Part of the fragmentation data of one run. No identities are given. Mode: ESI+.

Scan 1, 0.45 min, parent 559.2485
<mz_array>477.2267 476.2246 431.2128 345.1834 344.1816 333.1327 245.1143 231.1355 218.1008 215.1060 199.0580 187.1064 175.0603 157.0529 133.0502 129.1026 127.0361 126.0566 115.0399 97.0340 91.0383 86.0590</mz_array>
<intensity_array>28 59 10 21 100 7 7 40 5 11 5 7 9 10 34 7 5 5 9 5 6 5</intensity_array>

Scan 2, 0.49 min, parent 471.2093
<mz_array>398.1580 322.1403 294.1437 263.0774 255.1308 232.1430 226.0833 224.0760 223.0724 213.0892 212.1403 196.0826 195.0770 166.0520 161.0705 152.0568 136.0652 132.0656 129.1022 128.0710 120.0804 84.0823</mz_array>
<intensity_array>3 9 12 3 3 3 3 14 100 3 3 9 66 9 4 3 5 13 3 4 4 3</intensity_array>

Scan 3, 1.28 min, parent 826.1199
<mz_array>624.0400 623.0359 622.0281 540.0010 206.1016 205.0969 189.0765 189.0547 188.0710 159.0925 146.0581</mz_array>
<intensity_array>3 15 100 3 2 15 5 1 35 2 3</intensity_array>

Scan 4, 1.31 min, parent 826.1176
<mz_array>624.0355 623.0326 622.1159 622.0281 540.0078 227.0784 206.1007 205.0970 189.0738 188.0713</mz_array>
<intensity_array>3 15 1 100 3 2 3 10 3 32</intensity_array>

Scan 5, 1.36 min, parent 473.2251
<mz_array>315.1622 294.1464 224.0753 223.0710 213.0922 196.0784 195.0762 173.0946 128.0702 70.0663</mz_array>
<intensity_array>5 15 27 100 8 14 72 9 6 7</intensity_array>

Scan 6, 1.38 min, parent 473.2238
<mz_array>322.1442 294.1467 224.0761 223.0729 213.0874 196.0774 195.0773 122.0660 116.0725</mz_array>
<intensity_array>7 8 12 100 9 10 60 5 15</intensity_array>

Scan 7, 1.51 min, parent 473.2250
<mz_array>437.2068 323.1451 322.1397 295.1471 294.1436 276.1474 241.0840 232.1457 225.0782 224.0757 223.0720 215.1385 213.0899 196.0808 195.0768 179.0817 167.0827 129.1011 123.0633 122.0589 120.0458 116.0703</mz_array>
<intensity_array>1 1 7 2 10 2 2 5 1 14 100 2 3 6 62 2 2 2 2 3 2 11</intensity_array>

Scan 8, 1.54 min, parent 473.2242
<mz_array>323.1446 322.1392 295.1496 294.1462 276.1350 241.0769 232.1431 225.0765 224.0747 223.0714 215.1392 213.0874 196.0797 195.0772 179.0840 167.0814 166.0502 161.0686 150.0756 122.0602 120.0463 116.0710</mz_array>
<intensity_array>2 7 1 11 1 2 2 2 13 100 2 2 6 67 2 2 2 2 1 2 2 12</intensity_array>

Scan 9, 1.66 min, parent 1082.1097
<mz_array>204.0918 161.1085 145.0840 144.0812</mz_array>
<intensity_array>5 26 14 100</intensity_array>

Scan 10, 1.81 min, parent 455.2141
<mz_array>323.1436 322.1380 295.1522 294.1461 241.0851 232.1441 224.0733 223.0718 213.0884 196.0797 195.0773 179.0811 167.0809 167.0535 166.0498 161.0713 149.0714 133.0734 132.0648 122.0588 121.0770 116.0718</mz_array>
<intensity_array>2 3 2 9 2 2 12 100 3 9 78 2 5 2 6 3 2 2 5 5 2 13</intensity_array>

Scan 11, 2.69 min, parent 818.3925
<mz_array>818.3889 656.3354 655.3331 589.2629 588.2673 560.2858 559.2806 558.2773 540.2698 425.2056 328.1509 262.1265 261.1245 247.0817 234.1321 233.1279 231.1348 211.1066 173.0893 142.0478 136.0747 133.0479</mz_array>
<intensity_array>100 7 23 5 8 5 18 60 5 5 12 6 22 4 6 23 31 4 4 3 13 4</intensity_array>

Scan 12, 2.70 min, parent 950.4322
<mz_array>950.4316 931.5113 818.3878 787.3751 691.3287 690.3191 588.2657 560.2855 559.2945 558.2771 261.1252 234.1329 233.1303 231.1371 204.0878 186.0733 177.0550 144.0662 136.0777</mz_array>
<intensity_array>100 7 9 5 10 14 4 5 5 16 12 5 8 11 10 4 6 11 5</intensity_array>

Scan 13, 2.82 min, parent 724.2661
<mz_array>724.2675 593.2302 592.2244 460.1823 443.1543 441.1346 312.1153 311.1127 309.0969 293.1020 275.0909 273.0780 246.0970 180.0740 179.0711 178.0581 177.0553 137.0603 133.0490 132.0650 115.0399 97.0295</mz_array>
<intensity_array>5 2 5 3 4 3 12 73 14 9 2 3 2 11 100 5 34 26 8 5 5 3</intensity_array>

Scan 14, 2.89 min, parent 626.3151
<mz_array>624.0341 623.0319 622.0325 559.0157 542.0104 541.0118 540.0117 479.0011 427.2671 356.2316 285.1598 244.1300 243.1096 211.1451 187.1082 183.1507 173.0928 155.0807 143.0818 129.1054 127.0859 70.0652</mz_array>
<intensity_array>23 100 4 3 3 15 3 4 2 4 4 13 4 2 4 3 6 4 3 4 2 3</intensity_array>

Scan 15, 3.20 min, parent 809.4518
<mz_array>809.4517 640.3522 639.3438 625.3285 528.2653 527.2641 526.2619 481.2769 437.2161 382.2117 380.1940 372.1898 352.1985 330.1862 329.1830 315.1664 312.1723 311.1720 283.1767 212.1032 185.1290 155.0818</mz_array>
<intensity_array>26 6 11 6 5 30 100 7 6 5 10 8 4 4 32 14 4 12 8 12 5 5</intensity_array>

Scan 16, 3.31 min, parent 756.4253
<mz_array>756.4237 554.3309 541.3186 540.3138 526.3366 523.3094 522.3074 512.3188 441.2454 438.2693 413.2489 384.2276 356.2311 313.1894 285.1927 285.1566 282.1816 228.1346 217.1181 173.0945 157.0971 129.1018</mz_array>
<intensity_array>70 31 47 100 27 29 80 100 47 33 26 32 32 25 23 26 24 33 91 27 24 31</intensity_array>

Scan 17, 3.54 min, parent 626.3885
<mz_array>624.0323 623.0321 622.0228 559.0223 541.0053 456.2819 358.2166 357.2132 340.1885 260.1636 255.0666 243.1347 242.1502 226.1197 198.1240 173.0937 171.1141 155.0802 143.1175 129.1035 115.0868 70.0657</mz_array>
<intensity_array>27 100 3 3 8 3 7 30 5 5 5 3 4 19 4 4 6 5 3 4 5 3</intensity_array>

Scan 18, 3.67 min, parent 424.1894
<mz_array>329.2143 304.1739 303.1706 299.1028 282.1866 212.0741 208.0978 188.0684 181.1057 180.1023 166.0884 162.0903 138.0924 136.1134 132.1004 126.0231 125.0794 124.0764 120.0803 96.0813 72.0801</mz_array>
<intensity_array>2 2 12 1 1 2 3 1 13 100 1 1 3 1 1 1 2 13 4 1 1</intensity_array>

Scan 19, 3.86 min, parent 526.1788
<mz_array>521.1671 505.1649 504.1635 503.1628 503.0980 487.1559 486.1553 485.1538 467.1422 443.1394 442.9894 424.2063 423.2055 406.1995 405.1930 388.1955 387.1880 369.1760 361.0223 356.9702 351.1642 271.0586</mz_array>
<intensity_array>6 15 26 100 3 6 17 63 8 3 6 3 6 3 9 5 14 9 5 4 4 4</intensity_array>

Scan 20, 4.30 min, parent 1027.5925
<mz_array>837.4848 813.9678 708.4066 637.3700 510.3040 509.3073 481.2729 479.2667 478.2605 428.2504 410.2416 382.2446 330.1865 329.1823 311.1737 255.1554 254.1525 226.1557 189.0885 175.1100 173.0925 155.0832</mz_array>
<intensity_array>13 4 5 5 5 14 7 4 10 9 11 10 18 100 14 5 26 6 7 4 6 23</intensity_array>

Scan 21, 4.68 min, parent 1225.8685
<mz_array>819.5853 818.5856 817.5821 800.5721 799.5729 781.5630 392.2881 391.2849 375.2806 374.2781 373.2744 357.2713 356.2676 355.2641 337.2542</mz_array>
<intensity_array>1 4 9 3 5 1 5 19 4 26 100 3 20 80 3</intensity_array>

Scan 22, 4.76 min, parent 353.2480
<mz_array>253.1952 227.1803 213.1640 211.1500 199.1489 185.1307 183.1203 173.1319 171.1179 159.1178 157.1019 147.1172 145.1021 143.0862 133.1018 131.0868 129.0695 121.1017 119.0854 107.0864 105.0706 93.0712</mz_array>
<intensity_array>27 27 70 45 73 41 29 30 40 100 50 47 65 31 41 40 30 51 43 29 63 26</intensity_array>

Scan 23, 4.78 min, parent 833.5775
<mz_array>449.2869 431.2769 429.2644 390.2709 389.2688 387.2520 374.2751 373.2745 372.2604 371.2584 355.2629 354.2505 353.2476 352.2299 351.2303 335.2370 271.1685 261.1843 253.1995 245.1541 243.1361 211.1486</mz_array>
<intensity_array>6 30 9 8 38 13 7 60 19 79 17 22 100 4 3 11 8 3 4 4 4 4</intensity_array>

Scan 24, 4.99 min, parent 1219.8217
<mz_array>815.5582 814.5536 813.5506 796.5432 795.5405 408.2830 407.2803 391.2767 390.2732 389.2698 373.2706 372.2625 371.2592 355.2589 354.2520 353.2487 336.2419 335.2382 317.2274 271.1699 245.1543</mz_array>
<intensity_array>4 14 25 3 5 4 15 4 26 100 4 12 46 5 23 86 4 14 1 6 3</intensity_array>

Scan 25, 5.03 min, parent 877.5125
<mz_array>431.3138 414.3095 413.3041 407.2794 391.2815 389.2685 375.2894 374.2801 373.2748 372.2630 371.2594 358.2821 357.2794 356.2664 355.2639 354.2457 353.2486 337.2524 325.1119 309.2577 163.0608 145.0501</mz_array>
<intensity_array>13 8 13 17 11 19 12 7 43 8 24 26 100 17 63 8 38 10 12 9 74 18</intensity_array>

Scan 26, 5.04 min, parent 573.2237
<mz_array>529.2117 511.2069 450.1458 449.1430 448.1395 431.2482 430.1287 414.2392 402.1411 395.2214 292.1743 291.1705 284.0647 283.0608 180.1017 167.0886 166.0867</mz_array>
<intensity_array>1 2 4 31 100 1 2 1 1 1 1 3 4 26 2 2 21</intensity_array>

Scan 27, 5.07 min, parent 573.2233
<mz_array>451.1529 450.1458 449.1424 448.1399 430.1329 291.1690 284.0653 283.0607 180.1038 167.0907 166.0867</mz_array>
<intensity_array>1 4 31 100 1 3 4 17 3 2 21</intensity_array>

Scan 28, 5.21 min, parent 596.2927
<mz_array>596.2936 594.2774 593.3201 580.2845 579.2881 578.2810 577.2924 560.2660 545.3440 544.3473 542.2540 351.1302 300.1494 299.1389 285.1254 271.1412 243.1174 204.0878 186.0777 165.0884 144.0642 126.0539</mz_array>
<intensity_array>100 16 2 2 5 10 2 2 1 1 2 2 1 26 3 2 2 10 4 1 3 5</intensity_array>

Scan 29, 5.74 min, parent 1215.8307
<mz_array>1061.5142 839.5091 838.5254 827.5358 826.5340 825.5253 824.5337 823.5400 823.3529 822.5293 821.5196 821.4077 820.5096 819.5047 805.5314 789.5258 436.2686 435.2476 429.2397 415.2847 413.2643 373.2692</mz_array>
<intensity_array>2 3 3 3 6 14 14 43 2 45 100 6 37 39 3 3 2 16 2 2 3 4</intensity_array>

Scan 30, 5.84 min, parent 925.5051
<mz_array>923.0133 922.0090 599.3928 581.3864 567.4059 425.3687 424.3664 423.3625 406.3579 405.3540 365.3208 217.1956 205.1588 203.1801 201.1635 189.1646 177.1641 163.0607 159.0294 145.0504 141.0187 127.0395</mz_array>
<intensity_array>4 16 8 4 6 5 32 100 8 25 7 12 5 8 8 5 5 8 5 33 17 13</intensity_array>

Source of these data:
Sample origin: Acinonyx jubatus
Instrument: maXis
Run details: health: healthy; method: C18 positive ESI maXis; time: DAY 18; material: feces
Data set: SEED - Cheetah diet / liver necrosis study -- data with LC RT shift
